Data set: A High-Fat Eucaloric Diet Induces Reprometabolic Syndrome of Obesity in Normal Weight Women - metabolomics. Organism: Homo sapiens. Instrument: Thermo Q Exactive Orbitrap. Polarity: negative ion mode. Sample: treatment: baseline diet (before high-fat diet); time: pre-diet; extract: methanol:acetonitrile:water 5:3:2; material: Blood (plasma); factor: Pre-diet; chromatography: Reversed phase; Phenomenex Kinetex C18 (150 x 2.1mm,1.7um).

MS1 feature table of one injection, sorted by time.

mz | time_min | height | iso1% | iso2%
663.507 | 2.99 | 1.1e5 | - | -
293.180 | 2.99 | 1.0e5 | - | -
175.081 | 2.99 | 6.0e4 | - | -
219.088 | 3.00 | 1.3e5 | - | -
91.002 | 3.00 | 9.8e4 | - | -
201.957 | 3.00 | 9.7e4 | - | -
152.082 | 3.00 | 9.2e4 | - | -
353.281 | 3.00 | 8.9e4 | - | -
573.453 | 3.00 | 8.8e4 | - | -
151.070 | 3.00 | 8.7e4 | - | -
215.009 | 3.00 | 8.6e4 | - | -
209.058 | 3.00 | 6.5e4 | - | -
417.341 | 3.00 | 3.3e5 | 32 | -
701.537 | 3.00 | 1.1e5 | - | -
206.068 | 3.00 | 8.5e4 | - | -
207.088 | 3.00 | 7.8e4 | - | -
277.184 | 3.00 | 6.9e4 | - | -
744.556 | 3.01 | 1.9e5 | - | -
559.471 | 3.01 | 1.6e5 | - | -
106.044 | 3.01 | 3.1e5 | - | -
106.036 | 3.01 | 2.7e5 | - | -
174.066 | 3.01 | 2.0e5 | - | -
340.204 | 3.01 | 1.4e5 | - | -
110.071 | 3.01 | 1.3e5 | - | -
192.077 | 3.01 | 1.3e5 | - | -
242.176 | 3.01 | 9.8e4 | - | -
755.641 | 3.02 | 3.5e5 | - | -
363.252 | 3.02 | 3.5e5 | - | -
70.312 | 3.02 | 2.7e5 | - | -
67.950 | 3.02 | 2.6e5 | - | -
230.105 | 3.02 | 2.0e5 | - | -
154.061 | 3.02 | 1.3e5 | - | -
521.334 | 3.02 | 1.3e5 | - | -
194.049 | 3.02 | 1.2e5 | - | -
317.226 | 3.02 | 1.1e5 | - | -
379.297 | 3.02 | 1.0e5 | - | -
473.364 | 3.02 | 1.0e5 | - | -
117.931 | 3.02 | 1.0e5 | - | -
108.046 | 3.02 | 8.5e4 | - | -
68.062 | 3.02 | 8.4e4 | - | -
201.097 | 3.02 | 8.4e4 | - | -
171.102 | 3.02 | 6.1e4 | - | -
585.488 | 3.02 | 1.8e5 | - | -
833.620 | 3.02 | 1.7e5 | 74 | -
341.270 | 3.02 | 1.4e5 | - | -
612.332 | 3.02 | 1.3e5 | - | -
94.979 | 3.02 | 1.1e5 | - | -
393.313 | 3.02 | 8.5e4 | - | -
262.085 | 3.02 | 8.2e4 | - | -
689.521 | 3.02 | 7.9e4 | - | -
349.236 | 3.03 | 3.8e5 | 26 | -
785.671 | 3.03 | 1.0e5 | - | -
443.357 | 3.03 | 9.1e4 | - | -
700.530 | 3.03 | 2.3e5 | - | -
794.572 | 3.03 | 1.7e5 | 64 | -
861.550 | 3.03 | 1.3e5 | - | -
227.201 | 3.03 | 1.3e5 | - | -
449.364 | 3.03 | 1.1e5 | - | -
451.325 | 3.03 | 1.1e5 | - | -
752.560 | 3.03 | 8.9e4 | - | -
764.545 | 3.03 | 8.7e4 | - | -
613.385 | 3.03 | 8.1e4 | - | -
521.389 | 3.03 | 7.6e4 | - | -
265.148 | 3.04 | 3.1e5 | - | -
106.036 | 3.04 | 2.9e5 | - | -
591.464 | 3.04 | 1.1e5 | - | -
116.962 | 3.04 | 9.7e4 | - | -
671.298 | 3.04 | 5.9e4 | - | -
251.105 | 3.04 | 3.1e5 | - | -
243.100 | 3.04 | 2.8e5 | - | -
115.029 | 3.04 | 2.5e5 | - | -
201.078 | 3.04 | 2.3e5 | - | -
203.093 | 3.04 | 2.3e5 | - | -
214.109 | 3.04 | 1.9e5 | - | -
229.121 | 3.04 | 1.4e5 | - | -
131.060 | 3.04 | 1.4e5 | - | -
269.116 | 3.04 | 1.4e5 | - | -
268.096 | 3.04 | 1.2e5 | - | -
129.045 | 3.04 | 1.2e5 | - | -
172.051 | 3.04 | 1.1e5 | - | -
133.943 | 3.04 | 1.1e5 | - | -
137.071 | 3.04 | 1.0e5 | - | -
160.087 | 3.04 | 1.0e5 | - | -
147.055 | 3.04 | 1.0e5 | - | -
248.080 | 3.04 | 9.7e4 | - | -
277.096 | 3.04 | 9.3e4 | - | -
296.127 | 3.04 | 9.2e4 | - | -
351.203 | 3.04 | 9.1e4 | - | -
891.595 | 3.04 | 9.1e4 | - | -
224.069 | 3.04 | 8.9e4 | - | -
313.079 | 3.04 | 7.9e4 | - | -
141.066 | 3.04 | 7.1e4 | - | -
474.388 | 3.04 | 6.4e4 | - | -
119.060 | 3.05 | 3.2e5 | - | -
204.089 | 3.05 | 3.0e5 | - | -
149.082 | 3.05 | 2.7e5 | - | -
133.059 | 3.05 | 2.6e5 | - | -
135.055 | 3.05 | 2.3e5 | - | -
197.083 | 3.05 | 2.0e5 | - | -
241.121 | 3.05 | 1.9e5 | - | -
222.078 | 3.05 | 1.6e5 | - | -
202.109 | 3.05 | 1.5e5 | - | -
280.132 | 3.05 | 1.4e5 | - | -
779.570 | 3.05 | 1.3e5 | - | -
276.100 | 3.05 | 1.3e5 | - | -
728.552 | 3.05 | 1.1e5 | - | -
179.093 | 3.05 | 1.1e5 | - | -
203.105 | 3.05 | 1.0e5 | - | -
236.094 | 3.05 | 9.9e4 | - | -
215.093 | 3.05 | 9.7e4 | - | -
213.078 | 3.05 | 9.6e4 | - | -
212.057 | 3.05 | 8.0e4 | - | -
178.061 | 3.06 | 2.6e5 | - | -
804.576 | 3.06 | 1.1e5 | - | -
168.077 | 3.06 | 6.9e4 | - | -
611.330 | 3.06 | 2.6e5 | - | -
745.559 | 3.06 | 1.0e5 | - | -
375.269 | 3.06 | 1.0e5 | - | -
765.554 | 3.06 | 7.9e4 | - | -
171.138 | 3.06 | 7.2e4 | - | -
898.491 | 3.06 | 7.1e4 | - | -
297.153 | 3.07 | 3.8e5 | - | -
106.036 | 3.07 | 3.0e5 | - | -
135.944 | 3.07 | 2.2e5 | - | -
128.034 | 3.07 | 2.1e5 | - | -
166.061 | 3.07 | 1.8e5 | - | -
231.100 | 3.07 | 1.4e5 | - | -
217.073 | 3.07 | 1.2e5 | - | -
212.069 | 3.07 | 1.0e5 | - | -
106.003 | 3.07 | 1.0e5 | - | -
121.998 | 3.07 | 8.4e4 | - | -
309.122 | 3.07 | 6.7e4 | - | -
106.028 | 3.07 | 6.5e4 | - | -
392.284 | 3.07 | 6.1e4 | - | -
876.577 | 3.07 | 5.4e4 | - | -
119.035 | 3.07 | 3.4e5 | - | -
124.014 | 3.07 | 2.7e5 | - | -
242.105 | 3.07 | 1.6e5 | - | -
123.066 | 3.07 | 1.6e5 | - | -
886.554 | 3.07 | 1.6e5 | - | -
267.100 | 3.07 | 1.3e5 | - | -
551.363 | 3.07 | 1.3e5 | - | -
267.233 | 3.07 | 1.1e5 | - | -
265.121 | 3.07 | 1.1e5 | - | -
557.458 | 3.07 | 1.0e5 | - | -
820.606 | 3.07 | 1.0e5 | - | -
245.116 | 3.07 | 9.6e4 | - | -
106.010 | 3.07 | 8.9e4 | - | -
116.893 | 3.07 | 8.8e4 | - | -
253.104 | 3.07 | 7.6e4 | - | -
221.104 | 3.07 | 7.5e4 | - | -
828.569 | 3.07 | 7.3e4 | - | -
211.081 | 3.07 | 5.8e4 | - | -
279.233 | 3.09 | 6.3e4 | - | -
185.070 | 3.09 | 6.0e4 | - | -
143.107 | 3.09 | 6.0e4 | - | -
294.111 | 3.10 | 7.6e4 | - | -
203.068 | 3.10 | 6.6e4 | - | -
447.348 | 3.10 | 5.8e4 | - | -
180.033 | 3.10 | 2.3e5 | - | -
326.188 | 3.10 | 2.1e5 | - | -
671.351 | 3.10 | 1.6e5 | - | -
819.596 | 3.10 | 1.1e5 | - | -
293.180 | 3.10 | 9.5e4 | - | -
752.560 | 3.10 | 8.6e4 | - | -
171.102 | 3.10 | 7.7e4 | - | -
185.027 | 3.11 | 7.4e4 | - | -
303.112 | 3.12 | 1.1e5 | - | -
137.054 | 3.12 | 1.0e5 | - | -
309.122 | 3.12 | 7.4e4 | - | -
148.087 | 3.12 | 7.1e4 | - | -
117.931 | 3.12 | 1.1e5 | - | -
309.174 | 3.12 | 8.0e4 | - | -
298.156 | 3.12 | 7.7e4 | - | -
332.138 | 3.13 | 1.0e5 | - | -
257.116 | 3.13 | 1.4e5 | - | -
493.390 | 3.13 | 1.0e5 | - | -
144.030 | 3.13 | 6.8e4 | - | -
828.569 | 3.13 | 5.6e4 | - | -
265.096 | 3.14 | 9.3e4 | - | -
284.127 | 3.14 | 9.2e4 | - | -
317.127 | 3.14 | 8.8e4 | - | -
190.109 | 3.14 | 7.4e4 | - | -
175.081 | 3.14 | 6.2e4 | - | -
702.543 | 3.14 | 5.2e4 | - | -
701.595 | 3.14 | 3.3e5 | - | -
885.551 | 3.14 | 2.5e5 | - | -
539.432 | 3.14 | 1.6e5 | - | -
599.545 | 3.14 | 1.1e5 | - | -
535.408 | 3.14 | 9.0e4 | - | -
418.344 | 3.14 | 7.7e4 | - | -
922.491 | 3.14 | 7.3e4 | - | -
820.607 | 3.14 | 7.1e4 | - | -
521.391 | 3.14 | 5.9e4 | - | -
611.384 | 3.15 | 3.8e5 | 50 | -
106.036 | 3.15 | 3.0e5 | - | -
362.286 | 3.15 | 1.7e5 | - | -
114.008 | 3.15 | 9.7e4 | - | -
677.450 | 3.15 | 8.3e4 | - | -
491.375 | 3.15 | 7.9e4 | - | -
378.294 | 3.15 | 7.2e4 | - | -
786.674 | 3.15 | 6.4e4 | - | -
613.560 | 3.16 | 1.2e5 | - | -
535.352 | 3.16 | 6.6e4 | - | -
425.364 | 3.17 | 1.9e5 | - | -
657.336 | 3.17 | 9.0e4 | - | -
119.035 | 3.17 | 3.4e5 | - | -
162.086 | 3.17 | 7.3e4 | - | -
128.009 | 3.17 | 6.2e4 | - | -
116.941 | 3.17 | 5.7e4 | - | -
132.030 | 3.17 | 5.3e4 | - | -
76.986 | 3.18 | 7.4e4 | - | -
139.061 | 3.18 | 7.3e4 | - | -
93.019 | 3.18 | 7.1e4 | - | -
126.066 | 3.18 | 5.8e4 | - | -
153.030 | 3.18 | 5.5e4 | - | -
853.579 | 3.18 | 5.2e4 | - | -
100.924 | 3.19 | 4.8e4 | - | -
116.914 | 3.20 | 7.0e4 | - | -
119.035 | 3.20 | 3.7e5 | - | -
116.923 | 3.20 | 3.7e5 | - | -
108.046 | 3.20 | 1.1e5 | - | -
179.093 | 3.20 | 9.0e4 | - | -
128.024 | 3.20 | 7.2e4 | - | -
221.104 | 3.20 | 5.8e4 | - | -
599.544 | 3.21 | 1.2e5 | - | -
417.323 | 3.22 | 1.9e5 | - | -
403.307 | 3.22 | 1.1e5 | - | -
190.109 | 3.23 | 8.0e4 | - | -
148.014 | 3.23 | 7.6e4 | - | -
151.025 | 3.23 | 7.1e4 | - | -
239.069 | 3.23 | 6.8e4 | - | -
119.035 | 3.24 | 3.4e5 | - | -
277.184 | 3.24 | 7.0e4 | - | -
295.264 | 3.24 | 1.9e5 | - | -
117.931 | 3.24 | 7.9e4 | - | -
116.923 | 3.25 | 3.4e5 | - | -
389.336 | 3.25 | 9.5e4 | - | -
613.384 | 3.26 | 6.9e4 | - | -
116.034 | 3.26 | 5.4e4 | - | -
240.100 | 3.27 | 3.4e5 | - | -
254.116 | 3.27 | 3.2e5 | - | -
191.093 | 3.27 | 2.7e5 | - | -
228.089 | 3.27 | 2.5e5 | - | -
152.045 | 3.27 | 2.3e5 | - | -
253.121 | 3.27 | 2.2e5 | - | -
122.071 | 3.27 | 2.1e5 | - | -
117.044 | 3.27 | 2.0e5 | - | -
195.067 | 3.27 | 1.8e5 | - | -
193.072 | 3.27 | 1.7e5 | - | -
199.081 | 3.27 | 1.5e5 | - | -
93.044 | 3.27 | 1.4e5 | - | -
199.062 | 3.27 | 1.4e5 | - | -
135.038 | 3.27 | 1.3e5 | - | -
270.111 | 3.27 | 1.3e5 | - | -
290.116 | 3.27 | 1.3e5 | - | -
263.105 | 3.27 | 1.2e5 | - | -
154.040 | 3.27 | 1.1e5 | - | -
238.093 | 3.27 | 1.1e5 | - | -
149.054 | 3.27 | 1.1e5 | - | -
185.065 | 3.27 | 1.1e5 | - | -
83.026 | 3.27 | 8.8e4 | - | -
296.127 | 3.27 | 8.7e4 | - | -
246.100 | 3.27 | 8.6e4 | - | -
238.110 | 3.27 | 8.5e4 | - | -
294.111 | 3.27 | 8.1e4 | - | -
148.087 | 3.27 | 8.0e4 | - | -
207.088 | 3.27 | 7.6e4 | - | -
176.065 | 3.27 | 7.6e4 | - | -
220.084 | 3.27 | 6.4e4 | - | -
189.097 | 3.27 | 5.9e4 | - | -
73.028 | 3.28 | 6.5e4 | - | -
365.219 | 3.29 | 8.9e4 | - | -
114.948 | 3.29 | 6.2e4 | - | -
672.353 | 3.31 | 8.7e4 | - | -
535.408 | 3.32 | 7.5e4 | - | -
116.924 | 3.32 | 3.8e5 | - | -
151.061 | 3.32 | 2.0e5 | - | -
126.030 | 3.32 | 1.3e5 | - | -
319.143 | 3.32 | 8.9e4 | - | -
220.084 | 3.32 | 6.6e4 | - | -
191.057 | 3.33 | 3.9e5 | - | -
226.084 | 3.33 | 3.9e5 | - | -
229.084 | 3.33 | 3.7e5 | - | -
214.073 | 3.33 | 3.6e5 | - | -
94.040 | 3.33 | 3.3e5 | - | -
123.019 | 3.33 | 3.2e5 | - | -
228.100 | 3.33 | 3.2e5 | - | -
279.111 | 3.33 | 3.0e5 | - | -
98.035 | 3.33 | 2.9e5 | - | -
176.057 | 3.33 | 2.8e5 | - | -
67.029 | 3.33 | 2.8e5 | - | -
140.045 | 3.33 | 2.7e5 | - | -
176.093 | 3.33 | 2.4e5 | - | -
278.116 | 3.33 | 2.4e5 | - | -
250.085 | 3.33 | 2.3e5 | - | -
108.032 | 3.33 | 2.2e5 | - | -
293.127 | 3.33 | 2.1e5 | - | -
255.100 | 3.33 | 2.0e5 | - | -
189.089 | 3.33 | 1.9e5 | - | -
218.104 | 3.33 | 1.8e5 | - | -
242.116 | 3.33 | 1.7e5 | - | -
215.068 | 3.33 | 1.6e5 | - | -
151.050 | 3.33 | 1.6e5 | - | -
164.057 | 3.33 | 1.4e5 | - | -
282.111 | 3.33 | 1.4e5 | - | -
226.073 | 3.33 | 1.4e5 | - | -
176.046 | 3.33 | 1.3e5 | - | -
224.069 | 3.33 | 1.3e5 | - | -
84.019 | 3.33 | 1.3e5 | - | -
178.073 | 3.33 | 1.3e5 | - | -
170.071 | 3.33 | 1.3e5 | - | -
230.068 | 3.33 | 1.3e5 | - | -
203.057 | 3.33 | 1.3e5 | - | -
214.084 | 3.33 | 1.2e5 | - | -
256.095 | 3.33 | 1.2e5 | - | -
203.068 | 3.33 | 1.2e5 | - | -
244.084 | 3.33 | 1.1e5 | - | -
190.061 | 3.33 | 1.1e5 | - | -
253.085 | 3.33 | 1.1e5 | - | -
141.029 | 3.33 | 1.0e5 | - | -
162.086 | 3.33 | 9.8e4 | - | -
344.138 | 3.33 | 9.1e4 | - | -
139.061 | 3.33 | 8.4e4 | - | -
153.030 | 3.33 | 8.4e4 | - | -
80.000 | 3.33 | 8.3e4 | - | -
236.069 | 3.33 | 8.1e4 | - | -
238.110 | 3.33 | 7.5e4 | - | -
99.990 | 3.33 | 6.0e4 | - | -
160.936 | 3.33 | 5.9e4 | - | -
583.257 | 3.33 | 1.5e5 | - | -
332.138 | 3.33 | 1.2e5 | - | -
128.009 | 3.33 | 6.2e4 | - | -
168.031 | 3.34 | 1.1e5 | - | -
267.112 | 3.35 | 1.5e5 | - | -
111.038 | 3.35 | 6.6e4 | - | -
150.049 | 3.35 | 5.6e4 | - | -
240.089 | 3.35 | 1.3e5 | - | -
277.096 | 3.35 | 1.0e5 | - | -
137.071 | 3.35 | 8.0e4 | - | -
320.138 | 3.35 | 7.2e4 | - | -
273.111 | 3.35 | 5.5e4 | - | -
72.992 | 3.36 | 1.6e5 | - | -
76.986 | 3.36 | 9.6e4 | - | -
180.041 | 3.36 | 7.1e4 | - | -
765.554 | 3.36 | 5.8e4 | - | -
232.084 | 3.37 | 1.4e5 | - | -
127.014 | 3.37 | 1.1e5 | - | -
145.059 | 3.37 | 1.0e5 | - | -
151.070 | 3.37 | 9.0e4 | - | -
106.028 | 3.37 | 8.9e4 | - | -
309.122 | 3.37 | 8.4e4 | - | -
657.335 | 3.37 | 7.7e4 | - | -
861.550 | 3.37 | 7.4e4 | - | -
212.077 | 3.37 | 7.0e4 | - | -
688.582 | 3.37 | 6.9e4 | - | -
162.054 | 3.37 | 6.4e4 | - | -
271.095 | 3.37 | 6.2e4 | - | -
117.931 | 3.38 | 7.9e4 | - | -
259.095 | 3.38 | 7.3e4 | - | -
119.048 | 3.38 | 1.8e5 | - | -
84.021 | 3.38 | 1.1e5 | - | -
206.076 | 3.38 | 8.8e4 | - | -
205.966 | 3.38 | 7.9e4 | - | -
280.095 | 3.38 | 6.4e4 | - | -
101.034 | 3.39 | 7.1e4 | - | -
306.122 | 3.39 | 8.3e4 | - | -
185.027 | 3.40 | 7.6e4 | - | -
785.671 | 3.40 | 7.2e4 | - | -
793.580 | 3.40 | 6.3e4 | - | -
298.156 | 3.40 | 5.2e4 | - | -
594.483 | 3.41 | 1.1e5 | - | -
159.942 | 3.41 | 4.5e4 | - | -
116.924 | 3.43 | 2.9e5 | - | -
116.034 | 3.43 | 7.6e4 | - | -
116.893 | 3.43 | 7.2e4 | - | -
842.584 | 3.43 | 5.9e4 | - | -
593.479 | 3.43 | 2.1e5 | - | -
154.025 | 3.44 | 8.6e4 | - | -
92.013 | 3.44 | 6.4e4 | - | -
495.406 | 3.45 | 1.2e5 | - | -
99.990 | 3.45 | 7.9e4 | - | -
185.066 | 3.45 | 1.1e5 | - | -
265.096 | 3.45 | 1.1e5 | - | -
294.111 | 3.45 | 1.1e5 | - | -
159.050 | 3.45 | 1.0e5 | - | -
147.075 | 3.45 | 7.8e4 | - | -
344.138 | 3.45 | 7.6e4 | - | -
220.084 | 3.45 | 6.8e4 | - | -
96.044 | 3.45 | 6.5e4 | - | -
186.066 | 3.45 | 5.4e4 | - | -
89.013 | 3.46 | 3.9e5 | - | -
224.094 | 3.46 | 2.6e5 | - | -
119.043 | 3.46 | 2.2e5 | - | -
172.070 | 3.46 | 1.9e5 | - | -
305.127 | 3.46 | 1.9e5 | - | -
148.070 | 3.46 | 1.9e5 | - | -
268.132 | 3.46 | 1.4e5 | - | -
235.074 | 3.46 | 1.3e5 | - | -
117.027 | 3.46 | 1.2e5 | - | -
